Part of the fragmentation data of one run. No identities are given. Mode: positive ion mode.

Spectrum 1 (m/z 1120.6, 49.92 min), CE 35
<mass_to_charge>1098.9 1104.6</mass_to_charge>
<rel>297 1000</rel>

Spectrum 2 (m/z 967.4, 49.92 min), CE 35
<mass_to_charge>605.9 876.5 934.3</mass_to_charge>
<rel>364 1000 233</rel>

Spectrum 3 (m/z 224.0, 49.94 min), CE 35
<mass_to_charge>178.1 183.0 200.5 205.9 207.0</mass_to_charge>
<rel>34 1000 34 71 666</rel>

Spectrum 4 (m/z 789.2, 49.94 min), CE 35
<mass_to_charge>397.4 603.8 721.4 752.8 779.2</mass_to_charge>
<rel>538 884 350 867 1000</rel>

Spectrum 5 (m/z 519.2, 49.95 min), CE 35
<mass_to_charge>412.3 415.3 501.1</mass_to_charge>
<rel>346 1000 275</rel>

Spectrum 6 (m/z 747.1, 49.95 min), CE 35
<mass_to_charge>221.8 708.9</mass_to_charge>
<rel>1000 842</rel>

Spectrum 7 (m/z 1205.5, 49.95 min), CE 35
<mass_to_charge>807.9</mass_to_charge>
<rel>1000</rel>

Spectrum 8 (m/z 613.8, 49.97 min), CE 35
<mass_to_charge>221.7 314.2 515.5 577.8 582.2</mass_to_charge>
<rel>170 559 759 1000 667</rel>

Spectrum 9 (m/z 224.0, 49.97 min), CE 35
<mass_to_charge>150.0 159.0 177.0 182.9 206.2 207.2</mass_to_charge>
<rel>68 33 38 1000 48 190</rel>

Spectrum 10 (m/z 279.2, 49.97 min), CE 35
<mass_to_charge>95.0 149.0 161.2 166.9 193.2 204.9 221.0 233.0 235.5 237.9 243.1 260.8</mass_to_charge>
<rel>42 258 71 40 77 1000 119 48 50 149 87 32</rel>

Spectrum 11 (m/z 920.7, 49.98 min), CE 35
<mass_to_charge>875.3 902.7</mass_to_charge>
<rel>1000 539</rel>

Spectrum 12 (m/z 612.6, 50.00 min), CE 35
<mass_to_charge>355.2 431.1 462.9 575.8 582.1 594.4</mass_to_charge>
<rel>79 41 122 62 353 1000</rel>

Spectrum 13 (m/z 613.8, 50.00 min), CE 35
<mass_to_charge>309.0 323.4 364.4 466.0 586.3 595.0 595.6 604.2</mass_to_charge>
<rel>404 616 452 979 995 857 191 1000</rel>

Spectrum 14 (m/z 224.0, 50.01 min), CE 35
<mass_to_charge>165.1 177.9 182.9 200.6 207.1 215.3 221.6</mass_to_charge>
<rel>122 70 1000 69 504 76 44</rel>

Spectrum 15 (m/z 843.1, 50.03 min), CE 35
<mass_to_charge>597.3 772.0 786.7</mass_to_charge>
<rel>1000 599 334</rel>

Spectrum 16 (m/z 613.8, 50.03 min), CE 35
<mass_to_charge>417.0 594.8</mass_to_charge>
<rel>535 1000</rel>

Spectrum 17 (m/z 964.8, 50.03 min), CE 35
<mass_to_charge>316.3 571.6 693.0</mass_to_charge>
<rel>150 1000 300</rel>

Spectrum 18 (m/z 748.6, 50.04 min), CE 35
<mass_to_charge>221.2 523.6 596.7</mass_to_charge>
<rel>561 530 1000</rel>

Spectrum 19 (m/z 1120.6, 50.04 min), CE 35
<mass_to_charge>667.1 878.5 881.2 1070.7</mass_to_charge>
<rel>472 209 1000 376</rel>

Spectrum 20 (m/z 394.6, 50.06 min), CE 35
<mass_to_charge>111.4 280.2 323.2 335.4 339.0 345.0 353.0 377.3</mass_to_charge>
<rel>329 383 331 634 566 336 553 1000</rel>

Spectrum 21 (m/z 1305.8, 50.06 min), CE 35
<mass_to_charge>424.5 452.6</mass_to_charge>
<rel>1000 264</rel>

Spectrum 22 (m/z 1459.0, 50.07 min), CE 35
<mass_to_charge>551.2 631.8 765.3 1010.5</mass_to_charge>
<rel>346 385 1000 690</rel>

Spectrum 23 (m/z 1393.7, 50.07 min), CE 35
<mass_to_charge>399.7 534.6</mass_to_charge>
<rel>455 1000</rel>

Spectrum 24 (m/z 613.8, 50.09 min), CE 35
<mass_to_charge>223.2 371.2 464.7 577.4 595.8</mass_to_charge>
<rel>554 598 120 1000 234</rel>

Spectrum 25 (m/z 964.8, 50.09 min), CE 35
<mass_to_charge>450.8 618.8</mass_to_charge>
<rel>1000 111</rel>

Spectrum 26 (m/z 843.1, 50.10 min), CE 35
<mass_to_charge>224.5 451.0 530.0 761.3 793.8</mass_to_charge>
<rel>77 85 159 484 1000</rel>

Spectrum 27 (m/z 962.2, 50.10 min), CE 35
<mass_to_charge>854.5 905.4</mass_to_charge>
<rel>345 1000</rel>

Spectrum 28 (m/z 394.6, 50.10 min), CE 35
<mass_to_charge>251.1 305.1 349.1 353.3 377.3</mass_to_charge>
<rel>850 925 339 337 1000</rel>

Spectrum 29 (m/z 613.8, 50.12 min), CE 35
<mass_to_charge>513.8 582.2 585.5 595.3</mass_to_charge>
<rel>73 764 181 1000</rel>

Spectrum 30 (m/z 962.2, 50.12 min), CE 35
<mass_to_charge>259.2</mass_to_charge>
<rel>1000</rel>

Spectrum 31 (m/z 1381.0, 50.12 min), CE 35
<mass_to_charge>926.0 1256.3</mass_to_charge>
<rel>409 1000</rel>

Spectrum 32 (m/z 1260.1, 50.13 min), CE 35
<mass_to_charge>517.4 628.7 943.3 1240.4</mass_to_charge>
<rel>1000 524 844 248</rel>

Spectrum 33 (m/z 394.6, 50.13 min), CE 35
<mass_to_charge>311.1 337.2 359.0 376.0</mass_to_charge>
<rel>710 278 308 1000</rel>

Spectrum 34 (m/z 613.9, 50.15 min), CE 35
<mass_to_charge>297.3 596.9</mass_to_charge>
<rel>511 1000</rel>

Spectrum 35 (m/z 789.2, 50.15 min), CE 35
<mass_to_charge>604.0 768.8</mass_to_charge>
<rel>153 1000</rel>

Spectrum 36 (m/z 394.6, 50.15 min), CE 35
<mass_to_charge>297.5 345.0 377.1</mass_to_charge>
<rel>426 749 1000</rel>

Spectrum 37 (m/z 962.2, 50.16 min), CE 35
<mass_to_charge>759.7</mass_to_charge>
<rel>1000</rel>

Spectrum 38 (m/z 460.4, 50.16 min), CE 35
<mass_to_charge>242.0 411.3 414.0 438.3 443.0</mass_to_charge>
<rel>542 200 221 947 1000</rel>

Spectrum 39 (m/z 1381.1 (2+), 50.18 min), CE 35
<mass_to_charge>1819.9 1865.3 1872.5 1914.2 1926.3 1929.1 1934.2 1941.3 1956.7 1960.9 1964.1 1967.2 1968.0 1972.0 1973.5 1977.0 1979.8 1982.1 1984.3 1987.5 1989.9 1991.0 1992.5 1993.6 1994.8 1997.1 1998.2 1999.7</mass_to_charge>
<rel>61 65 135 178 285 87 207 795 90 231 166 102 74 179 62 225 144 1000 61 159 96 851 188 122 161 67 173 89</rel>

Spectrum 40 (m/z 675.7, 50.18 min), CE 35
<mass_to_charge>620.4</mass_to_charge>
<rel>1000</rel>

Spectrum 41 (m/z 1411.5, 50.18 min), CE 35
<mass_to_charge>423.8 605.8 703.4</mass_to_charge>
<rel>1000 630 835</rel>

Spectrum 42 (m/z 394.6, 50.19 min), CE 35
<mass_to_charge>169.0 205.9 211.1 234.0 288.5 305.2 308.5 309.2 331.2 375.8 376.5 377.7</mass_to_charge>
<rel>353 396 270 1000 270 311 293 209 379 918 417 536</rel>

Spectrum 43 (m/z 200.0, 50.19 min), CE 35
<mass_to_charge>158.9 182.4</mass_to_charge>
<rel>1000 322</rel>

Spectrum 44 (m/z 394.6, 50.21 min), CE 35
<mass_to_charge>197.7 260.2 301.1 307.9 315.0 376.9</mass_to_charge>
<rel>732 707 1000 440 240 325</rel>

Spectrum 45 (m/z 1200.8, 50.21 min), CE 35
<mass_to_charge>1115.9</mass_to_charge>
<rel>1000</rel>

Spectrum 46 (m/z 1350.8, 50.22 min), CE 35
<mass_to_charge>761.1 811.6</mass_to_charge>
<rel>329 1000</rel>

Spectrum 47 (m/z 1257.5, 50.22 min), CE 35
<mass_to_charge>659.7 1060.2 1074.0</mass_to_charge>
<rel>1000 425 367</rel>

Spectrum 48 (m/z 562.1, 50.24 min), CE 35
<mass_to_charge>459.3 543.7 545.1</mass_to_charge>
<rel>1000 419 564</rel>

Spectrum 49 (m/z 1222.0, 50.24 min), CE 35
<mass_to_charge>517.6 879.2 990.2 1090.1</mass_to_charge>
<rel>305 677 621 1000</rel>

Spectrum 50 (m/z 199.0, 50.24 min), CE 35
<mass_to_charge>66.9 70.0 79.7 86.9 93.1 95.2 107.8 121.1 122.2 142.2 153.1 158.1 164.1 169.6 180.7</mass_to_charge>
<rel>117 239 168 305 280 189 168 170 625 190 251 600 708 632 1000</rel>

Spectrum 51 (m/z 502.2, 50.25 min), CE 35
<mass_to_charge>436.0 484.1</mass_to_charge>
<rel>405 1000</rel>

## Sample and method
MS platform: LTQ-FT (Thermo Fisher Scientific)
This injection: blank or medium control
Dataset: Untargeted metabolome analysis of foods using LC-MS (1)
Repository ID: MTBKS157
